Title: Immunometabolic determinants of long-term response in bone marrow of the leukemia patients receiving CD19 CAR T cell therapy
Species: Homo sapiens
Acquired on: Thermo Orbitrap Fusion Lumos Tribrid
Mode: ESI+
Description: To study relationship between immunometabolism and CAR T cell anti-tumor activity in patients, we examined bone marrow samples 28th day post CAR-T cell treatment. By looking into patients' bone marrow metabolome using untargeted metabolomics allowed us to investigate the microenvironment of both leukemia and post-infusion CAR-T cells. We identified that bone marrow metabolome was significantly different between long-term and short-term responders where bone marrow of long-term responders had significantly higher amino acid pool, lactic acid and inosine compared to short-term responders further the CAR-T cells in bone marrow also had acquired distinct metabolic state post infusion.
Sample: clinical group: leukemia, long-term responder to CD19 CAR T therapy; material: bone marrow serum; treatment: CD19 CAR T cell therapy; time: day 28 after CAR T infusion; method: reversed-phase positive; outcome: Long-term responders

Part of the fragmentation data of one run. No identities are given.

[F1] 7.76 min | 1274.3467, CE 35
129.1020 63
141.5928 38
141.6087 40
141.6244 38
226.1186 38
230.1135 96
358.1720 59
462.2194 51
575.3032 39
761.4034 48
874.4850 34
1272.0579 39
1272.3459 31
1274.3483 999

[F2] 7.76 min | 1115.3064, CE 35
120.0805 187
129.1020 231
148.0603 297
230.1136 229
358.1721 187
462.2194 359
575.3033 255
761.4036 301
874.4871 337
1096.6737 210
1096.7992 224
1096.9250 238
1097.0509 171
1115.3063 999

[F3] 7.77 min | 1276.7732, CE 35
129.1018 66
178.2844 140
178.2943 70
230.1130 97
358.1717 54
462.2184 72
1255.6360 40
1266.2086 48
1266.7814 44
1270.2092 87
1273.9072 41
1274.2047 54
1274.9110 63
1276.7739 999

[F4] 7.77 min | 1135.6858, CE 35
148.0600 184
230.1132 162
358.1712 136
462.2186 201
575.3026 155
761.4023 183
874.4847 197
1117.0531 174
1117.1801 159
1117.3038 182
1117.4331 158
1133.3080 155
1133.4379 165
1135.6875 999

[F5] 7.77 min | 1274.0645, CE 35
129.1019 121
141.5770 67
141.5927 93
141.6085 88
141.6243 68
226.1187 66
230.1135 163
358.1722 111
462.2198 98
575.3044 80
761.4053 85
1271.9209 80
1272.0665 70
1274.0641 999

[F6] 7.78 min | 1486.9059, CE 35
119.0814 46
129.1021 106
165.1730 50
165.1915 62
165.2100 56
226.1188 71
230.1137 165
354.1773 62
358.1722 84
462.2194 79
469.2042 56
575.3033 51
1484.0685 59
1486.9039 999

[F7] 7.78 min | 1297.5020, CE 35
129.1018 68
178.2860 96
230.1132 96
358.1713 79
462.2185 49
761.4012 50
1294.6364 49
1294.7812 71
1294.9221 60
1295.0627 96
1295.2107 143
1295.3568 134
1295.5000 67
1297.4960 999

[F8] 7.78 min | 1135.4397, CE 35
120.0803 156
148.0600 184
230.1132 178
462.2187 228
575.3019 178
761.4022 208
874.4848 212
1116.9250 172
1117.0537 215
1117.1827 174
1117.3068 216
1117.5546 202
1133.1904 146
1135.4341 999

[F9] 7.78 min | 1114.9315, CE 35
120.0802 316
129.1017 415
148.0599 492
178.2842 500
230.1132 451
462.2188 664
575.3021 457
761.4024 577
874.4850 599
1096.7969 500
1096.9240 373
1097.0481 636
1113.1792 351
1114.9265 999

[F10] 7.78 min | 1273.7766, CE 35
129.1017 583
141.5766 566
141.5926 673
141.6084 546
226.1182 549
230.1131 999
358.1712 616
462.2182 694
575.3020 522
761.4022 652
874.4841 579
1253.3362 535
1271.7731 472
1272.2072 492

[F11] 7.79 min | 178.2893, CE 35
43.0177 627
45.0334 303
51.9397 289
55.9341 999
63.9421 548
68.9425 392
73.0281 465
79.0541 386
91.0541 673
92.0572 303
95.0489 323
102.0404 300
107.0727 314
114.9710 466

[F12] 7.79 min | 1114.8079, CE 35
120.0804 468
129.1017 719
148.0598 954
178.2854 572
230.1129 650
358.1714 547
462.2183 966
575.3024 707
761.4006 999
874.4855 929
1096.7980 551
1096.9221 470
1097.0500 493
1114.8031 704

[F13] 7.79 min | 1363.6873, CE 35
178.2879 59
230.1132 78
358.1713 65
462.2182 56
761.4023 55
1273.9160 168
1274.0581 457
1274.2023 799
1274.3469 977
1274.4908 999
1274.6338 932
1274.7766 660
1274.9199 390
1275.0630 102

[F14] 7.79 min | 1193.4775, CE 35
129.1017 183
230.1133 239
414.2999 999
415.3033 252
432.3104 444
462.2192 246
761.4033 269
874.4861 230
1114.9290 361
1115.0547 450
1115.1818 732
1115.3059 581
1115.4308 583
1115.5596 496

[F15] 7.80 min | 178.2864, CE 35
43.0176 999
45.0333 310
49.9968 263
55.9341 868
63.9422 362
68.9425 487
81.0696 259
91.0539 740
92.0573 376
93.0696 279
95.0852 402
103.8953 304
114.9712 337
142.1725 275

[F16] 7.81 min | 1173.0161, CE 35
129.1020 188
148.0602 130
217.0817 310
245.0767 630
376.1169 158
462.2191 230
575.3028 148
761.4028 216
874.4850 180
1151.7201 95
1151.8623 135
1152.0063 151
1152.1509 148
1173.0135 999

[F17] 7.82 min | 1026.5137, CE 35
120.0806 174
129.1021 250
148.0603 281
217.0817 510
245.0766 982
376.1168 298
462.2188 420
575.3025 264
761.4023 335
874.4850 392
875.4871 156
1008.0065 164
1008.1310 193
1026.5116 999

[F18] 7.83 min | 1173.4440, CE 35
129.1018 282
148.0600 201
178.2899 649
217.0816 516
245.0766 999
376.1166 212
462.2193 272
575.3027 163
761.4035 276
874.4876 268
875.4895 172
1152.0071 158
1152.2981 207
1173.4467 500

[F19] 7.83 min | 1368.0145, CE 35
129.1017 134
217.0814 91
245.0761 198
274.0914 111
1274.3470 96
1274.4888 121
1274.6309 135
1274.7758 84
1303.2106 85
1303.3552 118
1303.5004 135
1303.6416 99
1303.7872 131
1368.0112 999

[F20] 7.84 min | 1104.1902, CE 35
120.0802 87
136.0751 86
147.0758 90
178.2822 76
178.2922 162
248.1233 107
416.2129 290
417.2152 60
1101.8093 128
1101.9348 124
1102.0590 73
1102.1841 142
1102.3096 59
1104.1862 999

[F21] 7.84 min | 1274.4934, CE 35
129.1017 72
141.5925 42
141.6085 38
141.6243 42
178.2851 90
226.1183 42
230.1131 100
354.1765 35
358.1711 68
462.2185 68
575.3020 43
761.4019 48
1272.3518 36
1274.4910 999

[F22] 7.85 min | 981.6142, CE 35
120.0803 291
136.0752 230
147.0760 269
178.2833 186
178.2935 186
248.1234 259
416.2130 681
702.3396 268
979.4993 294
979.6110 300
979.7214 418
979.8328 469
979.9440 434
981.6129 999

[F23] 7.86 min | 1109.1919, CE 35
120.0803 142
136.0752 113
147.0760 124
248.1235 159
416.2136 379
702.3416 101
1106.6862 88
1106.8090 94
1106.9359 168
1107.0621 131
1107.1895 119
1107.3116 96
1107.4399 112
1109.1874 999

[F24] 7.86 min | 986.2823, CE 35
120.0803 321
136.0752 286
147.0761 234
248.1237 250
416.2139 706
702.3416 208
983.9395 261
984.0567 203
984.1684 293
984.2799 217
984.3892 311
984.5026 237
984.6182 182
986.2790 999

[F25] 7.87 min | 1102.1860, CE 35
120.0803 174
136.0753 140
147.0760 151
248.1237 194
416.2137 503
702.3412 116
1099.6830 163
1099.8086 173
1099.9364 182
1100.0588 108
1100.1847 157
1100.3118 122
1100.4365 112
1102.1858 999

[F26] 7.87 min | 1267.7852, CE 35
120.0803 42
129.1017 50
140.8475 39
147.0759 36
178.2907 53
248.1235 74
270.1443 39
398.2029 42
416.2136 191
417.2164 41
440.2133 46
1265.0706 44
1265.4982 46
1267.7856 999

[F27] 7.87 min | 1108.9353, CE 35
120.0803 349
136.0751 223
147.0760 296
248.1236 337
398.2024 205
416.2132 853
440.2126 182
702.3406 224
1093.2455 175
1106.9341 174
1107.0636 353
1107.1819 404
1107.3137 182
1108.9324 999

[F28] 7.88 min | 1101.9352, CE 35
120.0803 190
136.0751 167
147.0759 193
178.2892 148
248.1235 237
398.2030 114
416.2136 563
702.3411 163
1099.6843 186
1099.8097 152
1099.9347 239
1100.0588 191
1100.1858 204
1101.9351 999

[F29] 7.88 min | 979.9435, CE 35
120.0803 344
136.0752 298
147.0759 280
178.2903 211
248.1235 297
416.2137 784
702.3417 232
977.6087 435
977.7206 440
977.8310 420
977.9438 385
978.0557 364
978.1685 271
979.9442 999

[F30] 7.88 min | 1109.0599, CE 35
120.0803 173
136.0752 120
178.2858 531
248.1232 124
416.2130 398
702.3411 124
1083.4561 137
1106.6586 119
1106.9285 190
1107.0607 109
1107.1804 189
1107.3041 132
1107.4314 135
1109.0559 999

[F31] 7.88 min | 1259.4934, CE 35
120.0807 40
129.1021 48
136.0756 41
139.9270 33
139.9428 39
139.9586 34
147.0763 43
248.1240 79
270.1447 41
398.2032 39
416.2140 181
417.2166 35
440.2137 58
1259.4934 999

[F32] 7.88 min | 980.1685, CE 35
120.0803 474
136.0752 423
147.0760 443
178.2921 360
248.1236 413
416.2137 999
702.3411 254
977.6086 617
977.7208 666
977.8324 510
977.9452 271
978.0526 351
978.2757 276
980.1665 724

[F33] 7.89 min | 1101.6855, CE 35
120.0803 365
136.0752 292
147.0760 345
178.2852 309
248.1235 457
270.1437 197
398.2023 217
416.2133 999
440.2123 230
702.3398 323
1099.6836 204
1099.9316 594
1100.0587 355
1101.6832 194

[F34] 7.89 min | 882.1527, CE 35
120.0803 374
136.0752 284
147.0759 202
248.1236 213
416.2133 494
702.3398 179
879.8464 343
879.9470 218
880.0460 431
880.1486 257
880.2509 220
880.3466 464
880.6505 216
882.1486 999

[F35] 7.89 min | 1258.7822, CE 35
120.0803 252
129.1017 289
136.0751 260
139.9424 206
139.9582 209
147.0759 240
178.2928 262
248.1236 487
270.1440 197
398.2026 210
416.2136 999
417.2162 293
440.2133 313
1257.2128 180

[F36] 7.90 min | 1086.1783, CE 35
120.0804 186
129.1018 116
136.0753 159
169.0967 120
178.2918 193
288.1553 470
574.2823 96
1083.5525 126
1083.6842 189
1083.9290 216
1084.0541 168
1086.1771 999

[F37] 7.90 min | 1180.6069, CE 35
178.2909 645
414.2995 772
415.3032 294
416.2136 662
432.3098 263
1099.6790 244
1101.8035 251
1101.9318 569
1102.0582 999
1102.1843 896
1102.3091 755
1102.4320 460
1102.5604 369
1102.6866 359

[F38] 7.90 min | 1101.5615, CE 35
120.0803 395
130.0493 187
136.0752 342
147.0760 381
178.2873 781
248.1234 418
416.2130 999
417.2162 254
702.3401 195
1100.0524 325

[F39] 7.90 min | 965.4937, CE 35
120.0803 448
136.0752 411
149.6062 317
149.6165 376
149.6265 247
288.1549 999
961.6149 248
963.3772 603
963.4905 393
963.5989 928
963.7169 562
963.8228 429
963.9370 344
965.4802 457

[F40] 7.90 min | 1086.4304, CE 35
120.0803 305
129.1017 156
136.0752 282
169.0966 198
288.1550 774
440.2136 178
574.2812 173
1071.1660 234
1083.7966 344
1083.9227 278
1084.0522 186
1084.1753 287
1084.3033 195
1086.4271 999

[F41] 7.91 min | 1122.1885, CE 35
120.0803 338
136.0753 208
147.0760 341
178.2890 999
248.1232 228
416.2129 660
702.3395 190
1115.4388 225
1117.9434 335
1119.9320 334
1120.4393 259
1120.5624 360
1120.6858 182
1122.1873 952

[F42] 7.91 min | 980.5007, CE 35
120.0802 492
136.0753 402
147.0760 469
178.2846 686
178.2944 265
248.1235 341
416.2131 999
417.2170 297
702.3404 291
963.7091 248
977.9398 740
978.0535 482
978.1638 450
978.2729 283

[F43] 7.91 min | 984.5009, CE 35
120.0803 204
136.0753 185
147.0759 203
149.6002 155
149.6102 277
149.6206 232
248.1234 158
416.2133 436
981.7018 171
982.1631 192
982.4990 315
982.7100 177
982.8325 193
984.4977 999

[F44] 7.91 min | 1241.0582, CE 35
120.0805 47
129.1019 51
136.0753 39
137.8941 37
137.9099 40
137.9258 34
169.0968 52
178.2905 62
270.1447 32
288.1555 137
440.2143 42
1234.6277 50
1238.9135 46
1241.0625 999

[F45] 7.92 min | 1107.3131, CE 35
120.0802 137
136.0752 113
147.0759 104
178.2880 906
248.1236 111
416.2127 309
702.3418 82
1082.9099 81
1093.3602 95
1096.4891 113
1102.8547 141
1104.9348 80
1105.3097 187
1107.3113 999

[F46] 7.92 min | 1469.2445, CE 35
120.0803 41
129.1017 76
136.0752 44
163.2289 48
163.2473 50
163.2658 47
178.2866 70
248.1235 97
270.1443 48
398.2028 43
416.2136 265
417.2166 45
440.2133 94
1469.2432 999

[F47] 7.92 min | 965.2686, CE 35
120.0803 323
136.0751 225
178.2901 999
288.1548 777
920.1257 232
936.1579 223
950.4851 376
952.1513 220
962.5008 210
963.1607 217
963.3643 492
963.4899 340
963.5987 570
963.7141 365

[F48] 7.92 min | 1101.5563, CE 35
120.0804 386
130.0495 293
136.0752 565
147.0759 391
149.5962 475
149.6063 814
149.6167 981
149.6267 607
248.1238 359
416.2134 999
440.2128 310
702.3411 351
1099.8044 616
1099.9279 500

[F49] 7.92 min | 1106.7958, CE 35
120.0804 169
129.1019 111
178.2819 312
178.2916 999
248.1234 117
416.2136 353
1054.7802 131
1059.4062 131
1074.6652 152
1101.7987 119
1102.0594 127
1104.9308 250
1105.0604 158
1106.7988 355

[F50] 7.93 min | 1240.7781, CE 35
120.0803 112
129.1017 88
136.0753 65
137.8939 69
137.9099 90
169.0967 96
178.2841 87
288.1551 293
440.2136 96
1016.8042 97
1236.9453 67
1238.7699 64
1238.9139 84
1240.7712 999

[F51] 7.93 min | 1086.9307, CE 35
120.0803 632
136.0753 513
178.2845 357
270.1442 321
288.1548 999
416.2123 463
440.2144 307
1071.5416 426
1083.9202 455
1084.0468 325
1085.0555 367
1085.1825 538
1086.9320 544

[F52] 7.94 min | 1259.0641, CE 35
120.0803 106
129.1017 98
139.9264 85
139.9424 95
147.0760 81
178.2829 170
178.2928 250
248.1235 186
270.1443 81
398.2023 99
416.2131 446
440.2127 108
1256.9216 74
1259.0646 999

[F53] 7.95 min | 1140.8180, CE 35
120.0803 102
147.0759 73
227.0481 100
248.1235 134
384.0787 529
385.0814 88
416.2134 305
1134.9409 147
1135.0684 197
1135.1931 224
1135.3177 267
1135.4442 194
1135.5693 98
1140.8168 999

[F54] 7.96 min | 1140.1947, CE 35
227.0483 191
248.1238 224
384.0790 999
385.0819 174
416.2137 577
1134.8176 214
1134.9425 267
1135.0657 430
1135.1942 718
1135.3199 409
1135.4447 305
1135.5679 308
1138.4408 189
1140.1896 233

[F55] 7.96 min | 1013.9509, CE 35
120.0805 257
136.0754 248
147.0762 241
178.2883 180
227.0484 173
248.1238 237
384.0791 999
416.2139 638
702.3408 165
1011.9487 224
1012.0617 185
1012.1711 282
1012.2826 174
1013.9479 694

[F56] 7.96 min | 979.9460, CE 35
120.0803 470
136.0752 420
147.0759 452
248.1234 438
398.2027 277
416.2130 969
702.3409 339
967.0148 267
977.6035 392
977.7185 829
977.8278 558
977.9378 334
978.1516 320
979.9405 999

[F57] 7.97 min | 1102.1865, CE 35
120.0804 184
136.0751 162
147.0760 162
178.2894 660
248.1235 218
398.2017 116
416.2133 551
417.2162 128
440.2122 104
702.3409 117
1099.8060 205
1099.9369 106
1100.3042 148
1102.1840 999

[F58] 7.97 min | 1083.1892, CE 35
120.0803 346
136.0752 237
147.0759 221
178.2874 257
248.1233 305
416.2129 719
1080.4357 173
1080.5569 328
1080.6841 340
1080.8065 204
1080.9386 160
1081.0555 161
1081.1859 229
1083.1841 999

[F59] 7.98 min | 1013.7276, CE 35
120.0803 272
136.0751 214
147.0758 184
178.2854 147
227.0482 177
248.1233 222
384.0788 999
398.2031 144
416.2135 605
428.0687 223
702.3408 157
1011.9471 194
1012.1700 179
1013.7267 272

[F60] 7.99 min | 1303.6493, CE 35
227.0481 110
248.1236 123
384.0786 536
416.2133 345
428.0683 103
1296.7875 148
1296.9323 185
1297.0729 207
1297.2180 384
1297.3644 310
1297.5079 229
1297.6505 146
1297.7906 96
1303.6440 999
